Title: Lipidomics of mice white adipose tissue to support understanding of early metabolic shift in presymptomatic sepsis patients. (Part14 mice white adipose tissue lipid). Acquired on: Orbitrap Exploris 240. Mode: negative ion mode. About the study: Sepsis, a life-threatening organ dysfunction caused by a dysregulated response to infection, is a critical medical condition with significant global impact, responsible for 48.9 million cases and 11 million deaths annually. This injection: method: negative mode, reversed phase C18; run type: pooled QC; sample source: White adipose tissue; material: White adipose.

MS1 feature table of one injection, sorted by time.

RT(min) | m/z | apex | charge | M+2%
13.16 | 1025.267 | 4.3e5 | - | -
13.16 | 461.116 | 3.4e5 | - | -
13.17 | 1190.158 | 3.4e6 | - | -
13.17 | 1181.120 | 3.1e6 | 1 | -
13.17 | 1198.189 | 2.1e6 | - | -
13.17 | 1145.092 | 1.8e6 | 1 | -
13.17 | 1085.217 | 1.5e6 | - | -
13.17 | 683.172 | 1.4e6 | - | -
13.17 | 995.077 | 4.6e5 | - | -
13.18 | 996.079 | 1.1e6 | - | -
13.18 | 1131.136 | 1.0e6 | - | -
13.18 | 1218.109 | 1.0e6 | 1 | -
13.18 | 242.943 | 8.2e5 | - | -
13.19 | 227.492 | 7.9e5 | - | -
13.20 | 1125.268 | 3.1e6 | 1 | 107
13.20 | 299.044 | 2.5e6 | - | -
13.20 | 877.214 | 2.3e6 | 1 | 81
13.20 | 1144.163 | 1.7e6 | 1 | 55
13.20 | 1156.187 | 1.5e6 | - | -
13.20 | 274.822 | 1.3e6 | - | -
13.20 | 984.115 | 1.2e6 | - | -
13.20 | 1176.263 | 1.1e6 | - | -
13.20 | 275.322 | 1.1e6 | - | -
13.20 | 1133.134 | 9.9e5 | - | -
13.20 | 317.072 | 7.1e5 | - | -
13.21 | 1180.126 | 3.1e6 | - | -
13.21 | 953.121 | 2.8e6 | - | -
13.21 | 203.074 | 2.3e6 | - | -
13.21 | 1098.206 | 2.3e6 | - | -
13.21 | 803.196 | 2.1e6 | - | -
13.21 | 804.197 | 1.7e6 | 1 | -
13.21 | 1133.244 | 1.5e6 | 1 | -
13.21 | 201.071 | 1.4e6 | - | -
13.21 | 1026.090 | 1.3e6 | - | -
13.21 | 1215.106 | 1.3e6 | 1 | -
13.21 | 275.073 | 1.2e6 | 2 | -
13.21 | 304.914 | 1.1e6 | - | -
13.21 | 227.495 | 9.1e5 | - | -
13.21 | 863.075 | 8.2e5 | - | -
13.22 | 981.117 | 2.8e6 | 1 | 78
13.22 | 897.152 | 2.0e6 | 1 | -
13.22 | 1283.150 | 8.3e5 | - | -
13.23 | 1043.178 | 1.6e6 | 1 | 49
13.23 | 922.150 | 1.3e6 | - | -
13.23 | 729.177 | 1.0e6 | - | -
13.24 | 1078.165 | 1.3e6 | - | -
13.24 | 892.176 | 8.0e5 | - | -
13.24 | 1185.124 | 7.9e5 | - | -
13.25 | 1198.190 | 2.5e6 | 1 | -
13.25 | 1191.161 | 2.4e6 | 1 | 32
13.25 | 1225.182 | 1.8e6 | 1 | -
13.25 | 812.541 | 1.8e6 | 1 | -
13.25 | 461.115 | 6.0e5 | - | -
13.27 | 1221.185 | 3.2e6 | 1 | -
13.27 | 1188.160 | 2.7e6 | 1 | -
13.27 | 998.077 | 9.4e5 | 1 | -
13.27 | 1025.239 | 8.3e5 | 1 | 85
13.27 | 242.943 | 7.2e5 | - | -
13.27 | 707.528 | 6.9e5 | - | -
13.27 | 325.184 | 6.7e5 | - | -
13.27 | 1104.143 | 6.6e5 | - | -
13.27 | 445.084 | 5.3e5 | - | -
13.27 | 1014.091 | 5.1e5 | - | -
13.27 | 1207.263 | 4.4e5 | - | -
13.28 | 995.075 | 1.6e6 | - | -
13.28 | 997.075 | 9.2e5 | - | -
13.28 | 1015.088 | 5.9e5 | - | -
13.28 | 770.570 | 5.9e5 | - | -
13.28 | 891.176 | 5.8e5 | - | -
13.28 | 669.119 | 4.4e5 | - | -
13.28 | 899.152 | 4.0e5 | - | -
13.29 | 1289.171 | 1.8e6 | 1 | -
13.29 | 1267.229 | 6.2e5 | - | -
13.29 | 1135.134 | 4.5e5 | - | -
13.30 | 949.164 | 2.0e6 | 1 | 81
13.30 | 1039.213 | 9.9e5 | 1 | -
13.30 | 1211.156 | 8.6e5 | 1 | -
13.30 | 843.659 | 7.0e5 | 1 | -
13.30 | 1325.303 | 6.6e5 | 1 | -
13.30 | 1323.303 | 4.4e5 | - | -
13.30 | 1136.224 | 3.9e5 | - | -
13.30 | 1009.128 | 3.6e5 | - | -
13.31 | 1057.225 | 1.3e6 | 1 | 86
13.31 | 1033.185 | 8.5e5 | 1 | 43
13.31 | 1368.184 | 4.0e5 | - | -
13.32 | 817.644 | 8.9e5 | 1 | -
13.32 | 371.065 | 8.0e5 | - | -
13.32 | 1007.166 | 5.8e5 | - | -
13.32 | 1084.182 | 5.6e5 | - | -
13.32 | 1070.098 | 5.1e5 | - | -
13.32 | 967.323 | 5.1e5 | - | -
13.32 | 1305.200 | 3.7e5 | - | -
13.32 | 1204.282 | 3.7e5 | 1 | -
13.33 | 1041.200 | 1.3e6 | 1 | -
13.33 | 206.973 | 6.5e5 | - | -
13.33 | 1193.096 | 4.3e5 | - | -
13.34 | 1134.230 | 6.7e5 | 1 | -
13.34 | 1132.245 | 4.5e5 | - | -
13.35 | 1213.155 | 1.4e6 | - | -
13.35 | 1239.165 | 1.0e6 | - | -
